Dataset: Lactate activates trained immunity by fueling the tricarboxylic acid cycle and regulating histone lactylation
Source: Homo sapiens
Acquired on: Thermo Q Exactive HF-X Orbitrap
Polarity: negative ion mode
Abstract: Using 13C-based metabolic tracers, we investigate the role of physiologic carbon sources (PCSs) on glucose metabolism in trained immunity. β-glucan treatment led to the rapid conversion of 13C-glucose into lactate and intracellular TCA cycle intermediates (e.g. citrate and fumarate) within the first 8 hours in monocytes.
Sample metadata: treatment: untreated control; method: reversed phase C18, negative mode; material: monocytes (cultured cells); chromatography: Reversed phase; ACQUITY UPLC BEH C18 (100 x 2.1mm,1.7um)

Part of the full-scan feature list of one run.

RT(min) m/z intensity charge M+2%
8.24 428.2666 2.9e3 - -
8.24 437.2922 2.9e3 - -
8.24 593.2504 2.6e3 - -
8.25 407.2484 1.6e4 - -
8.25 397.2187 1.2e4 - -
8.25 390.2408 7.6e3 - -
8.25 640.2538 5.4e3 - -
8.25 425.1748 4.5e3 - -
8.25 519.1700 2.4e3 - -
8.25 461.3122 1.9e3 - -
8.25 455.2324 1.8e3 - -
8.26 589.2998 6.4e3 1 -
8.26 419.2079 3.6e3 - -
8.26 423.1861 3.1e3 - -
8.26 425.2564 3.1e3 - -
8.26 600.2963 2.5e3 - -
8.26 584.1780 2.1e3 - -
8.26 616.1167 1.8e3 - -
8.26 402.1970 1.8e3 - -
8.26 594.3071 1.8e3 - -
8.26 533.2724 4.2e3 - -
8.28 507.1550 3.3e3 - -
8.28 431.1731 3.1e3 - -
8.28 399.1776 2.6e3 - -
8.28 415.1807 2.4e3 - -
8.28 646.3408 2.4e3 1 -
8.28 435.1545 2.3e3 - -
8.28 484.2389 2.1e3 - -
8.28 408.1861 2.0e3 - -
8.28 445.1830 9.9e3 1 -
8.28 564.2966 7.5e3 1 -
8.28 443.1286 4.2e3 - -
8.28 573.3795 4.0e3 - -
8.28 397.1232 3.7e3 - -
8.28 568.2318 3.4e3 1 -
8.28 548.2640 2.8e3 - -
8.28 649.4206 2.7e3 - -
8.28 435.0810 2.3e3 - -
8.28 643.4227 2.1e3 1 -
8.28 628.2928 2.1e3 - -
8.28 475.0659 1.9e3 - -
8.28 532.3656 1.8e3 - -
8.29 394.1704 9.0e3 1 -
8.29 523.2687 3.7e3 - -
8.29 513.1702 3.7e3 - -
8.29 465.1104 2.5e3 - -
8.29 458.2407 2.3e3 - -
8.29 597.4383 2.0e3 - -
8.29 511.1149 2.0e3 - -
8.29 632.2870 1.8e3 - -
8.30 527.1388 3.9e3 - -
8.30 469.3657 3.3e3 - -
8.30 551.3961 3.0e3 - -
8.30 591.3924 2.1e3 - -
8.30 429.1606 1.9e3 - -
8.30 641.3684 1.8e3 - -
8.30 476.2429 9.0e3 1 -
8.30 433.2085 5.6e3 - -
8.30 573.1460 3.5e3 - -
8.30 538.1711 3.5e3 1 -
8.30 415.1977 2.9e3 - -
8.30 447.1861 2.8e3 1 -
8.30 441.1864 2.8e3 - -
8.30 595.1270 2.7e3 - -
8.30 617.1561 2.0e3 - -
8.31 448.2021 1.9e4 1 -
8.31 497.1683 1.7e4 - -
8.31 431.2215 1.6e4 1 31
8.31 554.2549 1.2e4 1 -
8.31 479.1359 1.1e4 - -
8.31 509.1726 8.7e3 1 -
8.31 505.1573 7.6e3 - -
8.31 397.1975 7.5e3 - -
8.31 401.1198 7.5e3 - -
8.31 605.1563 7.4e3 1 -
8.31 645.4384 6.9e3 1 -
8.31 615.1134 6.6e3 - -
8.31 391.1959 6.1e3 - -
8.31 587.1389 3.7e3 1 -
8.31 531.1505 3.6e3 - -
8.31 521.1423 3.6e3 - -
8.31 408.2515 3.5e3 - -
8.31 520.1536 3.4e3 - -
8.31 463.1640 3.0e3 - -
8.31 645.1483 3.0e3 - -
8.31 625.4905 2.9e3 1 -
8.31 459.1513 2.9e3 - -
8.31 423.2378 2.7e3 - -
8.31 623.4567 2.0e3 - -
8.31 446.2020 2.0e3 - -
8.31 532.1761 2.0e3 - -
8.32 593.2386 3.1e3 - -
8.32 432.2117 2.1e3 - -
8.32 427.1719 1.8e3 - -
8.33 398.2015 1.3e4 1 -
8.33 470.9950 9.7e3 - -
8.33 519.1500 8.1e3 - -
8.33 414.2142 4.8e3 - -
8.33 498.1718 4.7e3 - -
8.33 581.2429 4.3e3 1 -
8.33 400.2171 3.8e3 1 -
8.33 521.2529 3.6e3 - -
8.33 472.2020 2.5e3 - -
8.33 599.1393 2.3e3 - -
8.33 429.2435 2.3e3 - -
8.33 392.1993 2.2e3 - -
8.33 394.2328 2.1e3 - -
8.33 401.2328 2.0e3 - -
8.33 467.2665 2.0e3 - -
8.33 487.9852 1.8e3 - -
8.34 574.2810 1.4e4 1 -
8.34 633.2716 9.2e3 - -
8.34 418.1783 5.1e3 - -
8.34 460.1964 4.7e3 - -
8.34 586.2443 2.4e3 - -
8.34 431.2663 2.3e3 - -
8.34 460.9660 1.8e3 - -
8.34 443.2061 1.4e4 1 -
8.34 595.2547 1.1e4 1 -
8.34 635.2874 9.3e3 1 -
8.34 408.2976 3.0e3 - -
8.34 409.2625 2.6e3 - -
8.35 438.2143 8.2e3 1 -
8.35 511.1935 4.4e3 - -
8.35 488.2697 2.6e3 - -
8.35 634.2953 2.2e3 - -
8.35 579.1820 2.1e3 - -
8.35 517.2017 1.9e3 - -
8.36 449.2146 5.7e3 1 -
8.36 444.2435 5.5e3 1 -
8.36 494.2229 3.2e3 - -
8.36 584.3017 3.1e3 1 -
8.36 418.9747 3.0e3 - -
8.36 580.3278 2.4e3 - -
8.36 641.2491 2.3e3 - -
8.36 411.1825 2.3e3 - -
8.36 529.1568 1.9e3 - -
8.37 624.2592 1.4e4 1 -
8.37 393.2671 9.6e3 - -
8.37 498.9311 8.1e3 - -
8.37 609.2720 7.1e3 - -
8.37 517.1300 3.3e3 - -
8.37 614.2303 2.8e3 - -
8.37 610.2406 2.0e3 - -
8.37 443.1147 8.2e3 1 -
8.37 533.2722 7.6e3 1 -
8.37 517.3180 6.5e3 1 -
8.37 460.1048 3.7e3 - -
8.37 453.1963 2.1e3 - -
8.37 542.8908 1.9e3 - -
8.37 452.8505 1.9e3 - -
8.38 495.2248 1.9e3 - -
8.38 456.8889 1.8e3 - -
8.39 611.2876 1.6e4 1 10
8.39 608.2416 6.1e3 - -
8.39 434.9111 5.2e3 - -
8.39 424.8820 1.9e3 - -
8.39 629.3365 1.8e3 - -
8.39 524.2791 1.8e3 - -
8.39 457.1410 1.5e4 - -
8.39 397.2185 8.3e3 - -
8.39 566.2793 6.7e3 1 -
8.39 502.8984 3.9e3 - -
8.39 408.9316 3.8e3 3 -
8.39 609.4228 3.3e3 - -
8.39 520.8640 2.6e3 - -
8.39 402.8903 1.9e3 - -
8.39 598.8814 1.8e3 - -
8.39 411.8819 1.8e3 - -
8.40 538.2583 3.8e3 - -
8.40 467.0646 2.5e3 - -
8.40 447.0650 2.4e3 - -
8.41 570.2495 1.8e4 1 -
8.41 475.2687 1.7e4 1 -
8.41 543.2559 7.0e3 1 -
8.41 449.3282 4.5e3 - -
8.41 443.2580 3.8e3 - -
8.41 565.2392 3.7e3 - -
8.41 611.2458 3.6e3 - -
8.41 533.2275 2.8e3 - -
8.41 465.2399 2.5e3 - -
8.41 497.2508 2.3e3 - -
8.41 425.3031 1.9e3 - -
8.42 453.2868 5.7e3 1 -
8.42 513.2092 2.8e3 - -
8.42 461.1692 2.0e3 - -
8.42 484.1629 2.0e3 - -
8.43 521.2527 1.1e4 1 -
8.43 635.4749 3.7e3 1 -
8.43 400.2173 3.0e3 - -
8.43 425.1952 2.8e3 - -
8.43 398.2223 2.2e3 - -
8.43 475.2852 1.1e4 1 -
8.43 439.1725 5.9e3 1 -
8.43 551.1472 3.2e3 - -
8.43 405.1437 3.1e3 - -
8.43 507.1599 3.0e3 - -
8.43 515.0969 2.5e3 - -
8.43 477.1463 2.5e3 - -
8.43 572.3979 1.9e3 - -
